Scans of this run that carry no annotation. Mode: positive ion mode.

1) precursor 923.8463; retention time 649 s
88.1132 11
551.5016 4
552.5065 2
577.5234 2
579.5373 2
603.5327 4
604.5396 91
605.5454 6
622.6127 4
623.6122 74
624.6151 100
906.8779 6

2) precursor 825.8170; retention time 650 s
537.5238 1
551.5044 10
552.5082 18
552.5797 1
567.5558 1
568.5616 1
686.6826 1
696.6599 1
752.7285 8
808.8126 1
823.1744 1
825.8139 100

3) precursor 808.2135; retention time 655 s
184.0730 4
240.2646 2
509.5006 3
535.4856 4
535.5197 5
537.5223 29
549.4958 2
551.5026 100
552.5128 4
552.5728 31
563.5297 3
566.5181 3
623.5159 4
773.6307 3

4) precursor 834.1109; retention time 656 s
240.2673 3
549.4849 4
551.5044 8
551.5340 5
552.5596 3
552.5806 3
561.5234 4
563.5370 12
577.5165 100
578.5750 5
578.6030 4
592.5554 2
649.5331 3
798.7914 2

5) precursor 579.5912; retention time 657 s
301.1405 78
302.1428 2
577.7349 1
579.5905 100

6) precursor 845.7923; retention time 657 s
563.5390 100
564.5401 1
577.5148 8
589.5567 32
603.5322 12
845.7895 84

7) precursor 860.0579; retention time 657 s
537.5250 8
555.5708 5
561.5153 5
575.4918 5
575.5173 8
577.5096 16
577.5475 13
577.5726 9
578.5759 12
587.5364 9
589.5418 9
603.5339 100
857.7453 7
857.8149 5

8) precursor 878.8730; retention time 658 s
59.0629 2
551.5035 3
553.5779 2
577.5192 33
578.5238 27
579.5892 100
580.5360 2
589.5562 32
590.5572 4
593.5720 7
603.5364 11
604.5373 10
605.5490 39
861.8456 14

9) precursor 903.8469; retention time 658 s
59.0630 3
603.5342 16
604.5388 30
605.5504 2
886.8065 1
903.8381 100

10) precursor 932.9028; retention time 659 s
549.4887 2
551.5044 35
577.5197 54
579.5371 2
603.5350 26
605.5522 21
631.5673 25
633.5816 100
634.5878 3
659.5973 100
660.5971 4
661.6138 2
915.8398 9
929.8849 2

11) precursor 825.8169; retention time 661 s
538.5260 1
551.5073 17
552.5117 30
752.7281 5
808.7846 1
823.1720 1
825.8088 100

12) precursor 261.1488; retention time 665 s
88.1119 4
98.9743 100
99.9781 32
111.0871 29
141.0026 16
159.0009 17
159.0294 54
160.0348 6
201.0595 6
242.9858 21
244.1157 7
261.1473 22

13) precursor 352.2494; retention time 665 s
74.0979 100
88.1117 3
205.0851 1
270.0012 2
279.1642 2
310.1779 1
352.2467 47

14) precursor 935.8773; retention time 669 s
88.1131 2
551.5012 10
552.5062 14
577.5126 1
578.5217 1
580.5382 1
633.5790 1
634.5845 2
636.5984 2
661.6121 13
662.6167 34
869.7907 1
918.8606 1
935.8856 100

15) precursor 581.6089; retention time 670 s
57.0711 2
71.0847 1
85.1024 2
88.1127 1
301.1418 18
302.1453 26
303.1482 18
521.2242 1
581.6075 100

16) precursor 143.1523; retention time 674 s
55.0563 1
59.0633 12
60.0470 1
84.0814 5
101.1084 13
102.0930 3
110.9570 1
125.1023 1
143.1545 100

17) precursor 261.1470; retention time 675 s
98.9766 95
99.9775 63
141.0096 37
142.0388 51
158.9931 33
159.0344 59
160.0065 45
160.0346 34
200.0645 19
200.9358 19
200.9738 19
201.0649 31
242.9787 48
261.1497 100

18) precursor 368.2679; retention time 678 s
88.1121 100
89.1148 58
90.1087 2
90.1177 4
102.1304 2
149.0233 2
199.9675 2
238.9768 2
266.9872 2
279.2357 1
280.0889 2
302.1368 2
323.3111 7
368.2667 52

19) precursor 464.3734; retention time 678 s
74.0973 66
88.1127 5
102.1298 3
149.0248 2
186.9907 2
215.1105 2
301.1429 9
404.0952 3
404.2262 2
404.9173 2
417.3114 2
429.0844 2
447.1172 3
464.3770 100

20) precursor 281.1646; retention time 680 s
65.0406 1
93.0343 1
94.0371 1
121.0291 4
122.0317 5
123.0343 4
149.0229 50
150.0257 82
151.0277 100
205.0841 4
206.0887 7
207.0908 17
239.1542 1
281.1654 24

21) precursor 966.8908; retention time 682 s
551.5032 9
599.4994 23
621.6239 26
625.5154 100
681.5735 12
693.5993 9
693.6359 12
881.7639 57
882.7607 14
884.8103 10
897.8056 15
897.8428 11
898.8313 13
949.8929 12

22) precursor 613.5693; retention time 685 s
177.1626 1
281.0094 1
301.1418 5
313.2737 6
314.2760 5
335.1249 26
335.2515 3
339.2923 4
340.2923 5
488.0512 2
578.5211 21
579.3791 1
596.5339 2
613.5695 100

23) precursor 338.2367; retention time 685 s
59.0627 100
60.0644 20
60.0834 33
88.1182 8
149.0211 8
167.0766 4
205.0830 8
255.1445 9
256.2632 7
279.1515 7
279.1597 7
296.1982 5
303.3104 11
321.3145 16

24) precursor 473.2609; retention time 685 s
59.0634 15
88.1100 4
88.1196 3
102.1243 4
128.9579 2
195.1880 4
261.0379 5
301.1355 4
378.9200 1
388.2646 6
413.2666 93
413.3494 4
473.2670 100

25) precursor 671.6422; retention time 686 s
123.1162 1
389.3723 1
393.3008 3
551.5056 6
573.4835 6
635.1000 1
635.6058 1
671.6395 100

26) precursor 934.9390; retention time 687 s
551.4887 12
567.5544 21
577.5085 20
579.5850 8
634.6144 17
635.6061 12
635.6425 17
637.6672 10
645.6182 100
661.6091 32
661.6733 91
917.7432 11
917.9066 38
923.8499 23

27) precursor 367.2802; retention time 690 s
88.1130 100
89.1160 37
301.1436 1
322.3096 2

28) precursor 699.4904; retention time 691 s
120.9677 1
535.8671 1
579.5360 18
592.3810 1
601.5145 25
617.5352 1
639.1415 1
682.5043 1
699.4919 100

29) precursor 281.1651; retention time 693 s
93.0322 1
94.0376 1
121.0275 4
122.0325 4
123.0340 3
149.0224 57
150.0257 76
151.0278 100
205.0862 4
206.0894 7
207.0910 16
281.1661 22

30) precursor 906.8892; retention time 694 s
551.5088 5
563.5392 3
577.5094 15
577.5473 2
604.5381 3
605.5526 4
607.6054 63
633.6179 90
634.6285 2
647.6254 4
661.6550 2
889.8524 6
889.8870 8
906.8786 100

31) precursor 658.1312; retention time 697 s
123.1162 2
311.0444 1
581.3331 1
593.3748 3
621.5868 4
622.0885 2
623.4235 2
641.4479 1
658.1301 100

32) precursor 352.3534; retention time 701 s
74.0976 100
86.0979 1
88.1140 2
279.0900 1
292.0291 1
352.3571 75

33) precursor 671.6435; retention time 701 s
120.9662 1
123.1171 2
239.2311 1
301.1374 2
393.2974 7
551.5001 10
573.4832 11
635.1003 2
635.1214 1
635.5913 1
635.6154 1
669.5137 1
671.6451 100

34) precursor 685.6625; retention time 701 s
123.1156 2
149.0202 1
391.2849 5
412.3528 1
431.0900 1
468.4114 1
587.5208 1
626.1794 1
649.1196 1
649.6203 2
649.7247 1
683.4662 1
683.9590 1
685.6591 100

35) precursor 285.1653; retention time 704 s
88.1131 3
142.0852 5
155.0306 20
165.0017 4
173.0407 3
181.0147 9
201.1233 3
224.9755 2
225.0521 4
226.9959 22
229.1031 12
243.1339 2
266.9934 2
285.1674 100

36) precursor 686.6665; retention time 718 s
113.1313 1
123.1165 2
149.0220 14
167.0330 3
205.0852 4
261.1474 2
279.1592 15
391.2842 41
408.3082 1
635.3839 1
650.1231 2
650.6337 1
684.4831 1
686.6656 100

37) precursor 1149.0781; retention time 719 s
537.5247 16
551.5032 10
563.5385 11
577.5188 18
849.7905 14
863.7687 8
875.8090 27
876.8094 1
889.7880 40
890.7905 1
1132.0503 7
1149.0769 100

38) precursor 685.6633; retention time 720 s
123.1151 2
149.0229 1
279.1582 1
391.2799 2
468.4040 2
524.4826 1
649.1157 3
649.6068 1
685.6567 100

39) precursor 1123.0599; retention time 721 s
537.5239 26
538.5271 1
551.5043 26
835.7371 1
849.7932 40
863.7720 47
864.7728 1
1106.0306 8
1123.0593 100

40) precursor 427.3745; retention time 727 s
88.1130 15
105.0286 61
139.1098 14
149.0159 22
185.1166 92
226.9962 11
262.9832 12
297.2407 13
301.1435 17
315.2548 13
341.1411 10
344.9863 16
383.1822 92
427.3802 100

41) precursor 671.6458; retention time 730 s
123.1159 2
393.2979 2
551.5013 5
573.4850 5
635.0984 3
635.6014 2
669.4986 1
669.9980 1
671.6441 100

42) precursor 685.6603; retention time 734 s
123.1152 2
149.0212 1
279.1563 1
391.2848 2
649.1165 3
649.6121 1
649.6298 1
683.4589 1
685.6580 100

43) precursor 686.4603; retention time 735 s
113.1341 2
123.1169 5
149.0221 29
167.0328 8
205.0853 8
261.1489 3
279.1577 36
391.2837 100
408.3130 5
649.6240 8
650.1157 7
669.4509 2

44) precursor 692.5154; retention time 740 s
301.1411 29
302.1438 20
413.2647 69
414.2684 100
551.5043 1
577.5187 97
675.4978 5
692.5254 25

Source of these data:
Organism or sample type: Mus musculus
Study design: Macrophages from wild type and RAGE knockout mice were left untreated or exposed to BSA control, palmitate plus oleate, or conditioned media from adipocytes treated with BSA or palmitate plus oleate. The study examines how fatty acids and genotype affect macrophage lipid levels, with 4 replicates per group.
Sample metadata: material: macrophages; genotype: RAGE knockout; treatment: palmitate + oleate; method: QTOF positive mode
Dataset: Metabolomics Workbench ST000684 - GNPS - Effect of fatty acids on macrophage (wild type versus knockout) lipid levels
